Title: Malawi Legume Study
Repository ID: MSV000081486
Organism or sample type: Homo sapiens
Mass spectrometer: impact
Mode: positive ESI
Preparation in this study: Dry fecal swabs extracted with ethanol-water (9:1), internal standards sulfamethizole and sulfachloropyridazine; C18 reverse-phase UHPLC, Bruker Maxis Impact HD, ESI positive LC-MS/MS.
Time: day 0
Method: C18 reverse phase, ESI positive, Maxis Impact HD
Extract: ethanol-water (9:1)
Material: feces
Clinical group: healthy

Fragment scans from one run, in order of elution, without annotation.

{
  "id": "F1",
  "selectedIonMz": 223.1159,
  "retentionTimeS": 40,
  "mz": [91.057, 95.080, 103.055, 116.073, 119.049, 119.073, 120.080, 130.069, 131.083, 132.078, 143.075, 144.082, 149.019, 158.094, 159.103, 176.107, 176.937, 177.111, 188.977, 191.074, 205.034, 213.068],
  "intensity": [3, 2, 2, 2, 2, 9, 2, 3, 4, 5, 6, 4, 2, 18, 3, 100, 2, 7, 3, 2, 6, 4]
}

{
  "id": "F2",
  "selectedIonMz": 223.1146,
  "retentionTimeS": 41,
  "mz": [84.962, 85.104, 104.062, 105.034, 118.066, 119.073, 120.083, 121.076, 131.049, 158.099, 176.108, 177.050, 177.112, 201.119, 204.102, 216.969, 218.952],
  "intensity": [2, 3, 2, 3, 3, 13, 12, 3, 2, 10, 100, 2, 8, 2, 3, 2, 3]
}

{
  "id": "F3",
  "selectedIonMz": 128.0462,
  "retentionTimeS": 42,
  "mz": [82.031, 82.055, 82.094, 83.049, 98.988, 109.028, 111.044, 128.042],
  "intensity": [8, 21, 6, 8, 9, 11, 9, 100]
}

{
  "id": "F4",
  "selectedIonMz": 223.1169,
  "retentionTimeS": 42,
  "mz": [105.033, 118.064, 119.074, 120.082, 131.086, 141.939, 148.913, 149.012, 152.954, 158.096, 158.972, 160.958, 163.081, 163.116, 176.108, 177.112, 178.110, 184.972, 198.139, 211.130, 215.033],
  "intensity": [2, 6, 9, 4, 3, 2, 2, 2, 2, 12, 2, 2, 3, 2, 100, 11, 4, 2, 2, 3, 3]
}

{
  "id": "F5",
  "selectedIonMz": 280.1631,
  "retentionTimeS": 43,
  "mz": [104.055, 109.098, 111.121, 116.071, 133.033, 133.066, 136.076, 137.077, 146.059, 147.116, 150.059, 174.080, 181.118, 188.104, 191.069, 191.099, 192.096, 205.161, 210.004, 218.106, 235.296, 237.190, 261.090, 262.130, 263.089, 263.138, 264.138, 276.016],
  "intensity": [7, 6, 7, 30, 14, 8, 48, 6, 5, 11, 19, 16, 7, 6, 7, 10, 7, 5, 5, 6, 6, 6, 8, 100, 8, 11, 5, 5]
}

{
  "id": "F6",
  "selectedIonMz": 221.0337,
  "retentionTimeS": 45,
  "mz": [115.058, 117.059, 118.069, 119.072, 120.082, 129.074, 130.064, 143.072, 144.075, 156.977, 158.097, 161.091, 176.108, 176.980, 177.112, 180.139, 187.097, 193.038, 199.020, 203.016, 213.072, 216.967],
  "intensity": [5, 4, 25, 5, 4, 4, 4, 4, 4, 5, 30, 6, 100, 3, 5, 5, 6, 5, 4, 4, 4, 3]
}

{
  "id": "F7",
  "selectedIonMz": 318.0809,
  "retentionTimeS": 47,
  "mz": [85.078, 87.099, 135.939, 149.053, 154.026, 155.976, 170.031, 176.102, 181.067, 188.040, 189.030, 190.031, 231.096, 235.284, 236.033, 240.060, 254.044, 271.996, 272.049, 277.884, 290.054, 291.013, 295.065, 309.027, 311.040, 313.077, 314.065, 318.081],
  "intensity": [11, 8, 12, 24, 10, 11, 20, 8, 10, 12, 8, 8, 9, 8, 8, 9, 9, 9, 100, 8, 19, 8, 73, 8, 12, 47, 19, 10]
}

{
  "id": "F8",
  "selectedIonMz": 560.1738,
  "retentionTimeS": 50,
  "mz": [83.087, 119.975, 122.095, 140.105, 153.947, 202.052, 203.055, 204.047, 220.022, 220.063, 221.068, 222.063, 295.303, 315.005, 333.924, 351.027, 378.143, 381.063, 381.113, 382.116, 383.120, 383.156, 389.103, 433.094, 514.070],
  "intensity": [5, 4, 14, 2, 2, 100, 12, 5, 3, 23, 3, 2, 2, 2, 3, 2, 2, 3, 25, 9, 3, 2, 2, 2, 2]
}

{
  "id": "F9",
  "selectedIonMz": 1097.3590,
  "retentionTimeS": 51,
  "mz": [122.096, 197.098, 202.051, 203.057, 204.047, 220.061, 301.158, 376.150, 381.112, 382.010, 382.116, 383.110, 557.170, 560.070, 560.175, 561.177, 562.180, 594.164, 648.739, 739.241, 740.232, 741.211, 742.226],
  "intensity": [9, 4, 82, 6, 2, 21, 4, 2, 100, 2, 17, 13, 2, 4, 57, 11, 5, 2, 2, 17, 10, 3, 2]
}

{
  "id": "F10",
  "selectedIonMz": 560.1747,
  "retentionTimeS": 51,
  "mz": [83.085, 122.095, 145.003, 197.097, 198.097, 202.052, 203.054, 204.044, 220.062, 221.081, 236.947, 294.686, 301.161, 314.057, 317.973, 333.921, 334.928, 346.070, 381.112, 382.119, 402.044, 434.114, 512.068],
  "intensity": [5, 29, 2, 6, 4, 100, 10, 3, 48, 2, 3, 2, 2, 2, 2, 3, 2, 3, 42, 6, 2, 4, 3]
}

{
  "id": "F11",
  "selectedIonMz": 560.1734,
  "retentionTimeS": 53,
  "mz": [83.087, 122.095, 123.097, 140.103, 153.945, 198.094, 202.053, 203.053, 204.046, 220.063, 243.080, 254.960, 268.945, 314.066, 316.814, 328.072, 337.015, 338.058, 339.075, 346.076, 360.947, 381.112, 382.113, 383.102, 388.123, 396.140, 418.095, 557.209],
  "intensity": [15, 36, 11, 4, 4, 4, 100, 18, 9, 24, 4, 5, 4, 6, 4, 7, 4, 4, 4, 4, 4, 42, 7, 7, 4, 4, 6, 5]
}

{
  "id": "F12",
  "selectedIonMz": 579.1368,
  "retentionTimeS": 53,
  "mz": [100.113, 101.112, 153.946, 170.973, 171.946, 190.988, 193.020, 211.028, 217.073, 224.031, 239.025, 268.943, 281.054, 289.991, 290.022, 318.007, 336.015, 342.163, 400.050, 402.068, 403.090, 418.084, 421.098, 422.074, 433.102, 441.089, 450.126, 484.935],
  "intensity": [29, 10, 12, 17, 10, 10, 14, 21, 10, 29, 21, 35, 9, 13, 12, 19, 36, 10, 9, 20, 18, 100, 9, 11, 14, 14, 12, 9]
}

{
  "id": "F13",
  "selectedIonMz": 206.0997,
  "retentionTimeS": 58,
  "mz": [118.066, 130.065, 132.083, 142.067, 143.074, 144.080, 145.085, 146.061, 147.065, 159.093, 170.059, 188.071, 189.074, 206.100],
  "intensity": [13, 4, 5, 4, 4, 11, 2, 36, 4, 5, 5, 100, 9, 3]
}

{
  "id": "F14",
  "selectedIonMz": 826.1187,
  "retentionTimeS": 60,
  "mz": [115.054, 146.059, 188.068, 203.056, 205.106, 206.078, 207.067, 297.809, 301.834, 340.973, 352.974, 378.944, 445.139, 457.982, 472.924, 477.967, 520.019, 540.005, 578.024, 579.972, 599.668, 606.463, 621.900, 622.024, 623.039, 624.036, 644.011, 645.012],
  "intensity": [6, 12, 15, 18, 20, 6, 7, 10, 6, 6, 7, 7, 6, 7, 11, 7, 6, 15, 8, 8, 8, 7, 7, 100, 21, 6, 20, 7]
}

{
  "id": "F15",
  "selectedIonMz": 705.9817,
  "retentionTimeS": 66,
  "mz": [82.921, 133.054, 241.948, 248.976, 306.958, 324.224, 345.048, 350.970, 368.955, 371.858, 393.979, 423.857, 424.438, 435.235, 500.956, 507.992, 541.005, 542.068, 542.153, 558.224, 581.981, 623.054, 631.155, 631.482, 644.006, 645.016, 662.013, 705.976],
  "intensity": [6, 5, 9, 5, 6, 5, 8, 7, 5, 6, 7, 9, 6, 5, 7, 5, 6, 8, 5, 8, 6, 6, 9, 5, 100, 36, 6, 24]
}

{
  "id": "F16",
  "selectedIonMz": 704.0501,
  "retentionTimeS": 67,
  "mz": [226.020, 256.166, 285.957, 331.952, 336.960, 352.119, 356.907, 413.399, 423.237, 435.976, 438.652, 440.107, 505.915, 520.801, 562.904, 575.361, 592.327, 592.859, 600.736, 605.967, 634.894, 640.973, 643.932, 644.012, 645.012, 646.003, 656.094, 685.954],
  "intensity": [10, 6, 6, 6, 6, 6, 7, 9, 7, 9, 7, 6, 7, 6, 6, 8, 7, 8, 8, 6, 6, 8, 7, 100, 14, 15, 8, 6]
}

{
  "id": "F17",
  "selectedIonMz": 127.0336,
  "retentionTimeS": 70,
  "mz": [84.036, 84.960, 102.977, 109.031, 116.972],
  "intensity": [13, 100, 48, 17, 19]
}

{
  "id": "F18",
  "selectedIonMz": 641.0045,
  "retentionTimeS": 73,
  "mz": [140.065, 151.007, 164.079, 191.956, 197.011, 248.965, 289.000, 297.038, 307.053, 362.013, 379.992, 382.132, 402.131, 441.234, 458.538, 463.088, 468.093, 486.557, 494.476, 506.095, 523.696, 527.365, 537.782, 539.966, 588.938, 591.412, 598.789, 602.031],
  "intensity": [32, 37, 35, 41, 32, 29, 47, 27, 36, 27, 27, 37, 39, 27, 31, 28, 29, 25, 47, 36, 28, 25, 36, 23, 25, 28, 29, 100]
}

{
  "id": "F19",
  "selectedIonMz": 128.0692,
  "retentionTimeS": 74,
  "mz": [82.065, 91.024, 91.058, 103.003, 110.060, 114.969, 117.981],
  "intensity": [88, 76, 97, 100, 94, 76, 61]
}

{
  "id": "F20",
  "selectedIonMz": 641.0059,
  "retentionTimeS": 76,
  "mz": [107.056, 192.064, 196.027, 238.050, 245.005, 247.928, 248.928, 265.975, 269.882, 270.029, 274.923, 311.940, 360.957, 378.368, 410.836, 412.963, 414.968, 424.865, 429.815, 508.159, 521.819, 548.801, 550.210, 554.889, 569.350, 579.511, 587.897, 641.000],
  "intensity": [69, 36, 74, 30, 32, 36, 26, 27, 27, 40, 34, 33, 40, 32, 32, 26, 30, 29, 30, 34, 45, 25, 33, 38, 29, 36, 48, 100]
}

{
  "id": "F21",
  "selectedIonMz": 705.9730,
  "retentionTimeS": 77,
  "mz": [226.068, 314.124, 316.801, 330.339, 349.970, 359.023, 366.214, 374.978, 399.127, 415.946, 490.072, 496.917, 551.047, 554.306, 602.023, 603.002, 608.092, 608.743, 610.969, 614.158, 621.816, 622.040, 641.302, 643.921, 644.008, 645.010, 645.117, 652.786],
  "intensity": [8, 9, 8, 8, 9, 7, 9, 10, 10, 7, 9, 8, 9, 7, 18, 9, 7, 7, 9, 8, 10, 8, 7, 9, 100, 37, 7, 11]
}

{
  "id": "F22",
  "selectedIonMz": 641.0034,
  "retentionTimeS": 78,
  "mz": [145.048, 154.997, 157.049, 228.940, 240.968, 259.092, 315.072, 331.217, 338.953, 339.222, 339.247, 377.938, 411.359, 413.958, 432.900, 437.988, 439.260, 446.905, 452.271, 469.028, 478.143, 520.305, 522.004, 549.934, 581.999, 602.028, 617.956, 641.005],
  "intensity": [15, 23, 17, 15, 16, 18, 16, 17, 23, 17, 26, 16, 22, 26, 23, 20, 19, 17, 17, 20, 29, 20, 26, 17, 30, 29, 18, 100]
}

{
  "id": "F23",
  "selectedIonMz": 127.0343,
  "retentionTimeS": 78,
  "mz": [81.032, 81.069, 84.961, 99.082, 102.965, 108.039],
  "intensity": [11, 14, 100, 12, 10, 10]
}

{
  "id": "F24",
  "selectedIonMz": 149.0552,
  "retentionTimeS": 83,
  "mz": [84.047, 104.051, 105.032, 122.100, 130.086, 135.047, 137.002, 137.083, 145.036, 146.026],
  "intensity": [57, 33, 28, 33, 38, 100, 49, 49, 38, 52]
}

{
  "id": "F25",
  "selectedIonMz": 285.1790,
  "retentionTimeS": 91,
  "mz": [113.056, 140.065, 142.124, 168.074, 182.937, 182.976, 223.009, 257.244, 258.899, 263.893, 271.016, 275.989, 280.926, 281.902, 285.183],
  "intensity": [5, 12, 100, 9, 7, 5, 6, 7, 5, 5, 7, 7, 8, 7, 18]
}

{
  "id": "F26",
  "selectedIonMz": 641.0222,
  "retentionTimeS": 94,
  "mz": [170.976, 243.942, 284.891, 288.928, 359.925, 361.863, 367.134, 371.973, 396.926, 396.959, 405.473, 415.977, 430.417, 435.990, 509.602, 531.825, 546.113, 547.828, 552.982, 579.046, 582.011, 601.985, 602.031, 603.322, 609.303, 619.964, 620.919, 638.361],
  "intensity": [86, 58, 67, 50, 67, 78, 50, 100, 67, 50, 69, 58, 67, 53, 89, 83, 69, 58, 100, 58, 47, 47, 89, 64, 56, 69, 50, 58]
}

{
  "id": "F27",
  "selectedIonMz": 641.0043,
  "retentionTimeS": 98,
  "mz": [173.005, 187.047, 225.949, 268.112, 286.904, 308.048, 308.945, 360.073, 360.862, 381.264, 407.197, 413.918, 448.114, 460.006, 469.894, 540.881, 543.764, 548.124, 550.027, 552.636, 553.963, 593.586, 596.428, 600.981, 602.033, 603.036, 627.532, 641.004],
  "intensity": [37, 44, 31, 42, 31, 28, 27, 31, 33, 32, 67, 33, 33, 27, 28, 27, 33, 27, 42, 27, 32, 27, 28, 30, 77, 53, 36, 100]
}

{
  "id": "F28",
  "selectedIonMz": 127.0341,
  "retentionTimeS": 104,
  "mz": [81.033, 81.069, 82.064, 84.048, 84.960, 102.946, 120.978],
  "intensity": [18, 25, 17, 30, 100, 27, 56]
}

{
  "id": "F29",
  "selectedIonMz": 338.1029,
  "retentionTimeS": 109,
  "mz": [99.037, 130.055, 148.065, 162.986, 166.931, 168.075, 173.053, 175.026, 177.054, 185.059, 185.965, 189.032, 197.071, 232.048, 235.897, 243.021, 259.026, 259.086, 277.066, 293.950, 294.867, 297.107, 298.180, 308.068, 311.187, 317.026, 321.083, 322.943],
  "intensity": [53, 69, 91, 69, 50, 75, 78, 72, 62, 72, 69, 84, 62, 69, 62, 59, 59, 50, 78, 69, 66, 84, 100, 75, 78, 66, 66, 62]
}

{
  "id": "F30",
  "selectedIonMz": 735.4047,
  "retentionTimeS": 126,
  "mz": [138.056, 144.985, 169.098, 177.086, 210.080, 266.155, 274.139, 275.092, 294.179, 337.223, 361.442, 365.216, 371.190, 372.191, 373.202, 418.280, 469.537, 585.133, 619.264, 644.062, 645.012, 663.262, 665.372, 674.127, 692.611, 699.273, 731.970, 735.405],
  "intensity": [6, 5, 7, 5, 4, 11, 7, 5, 5, 7, 5, 15, 56, 8, 6, 4, 7, 5, 4, 5, 4, 4, 5, 5, 5, 4, 5, 100]
}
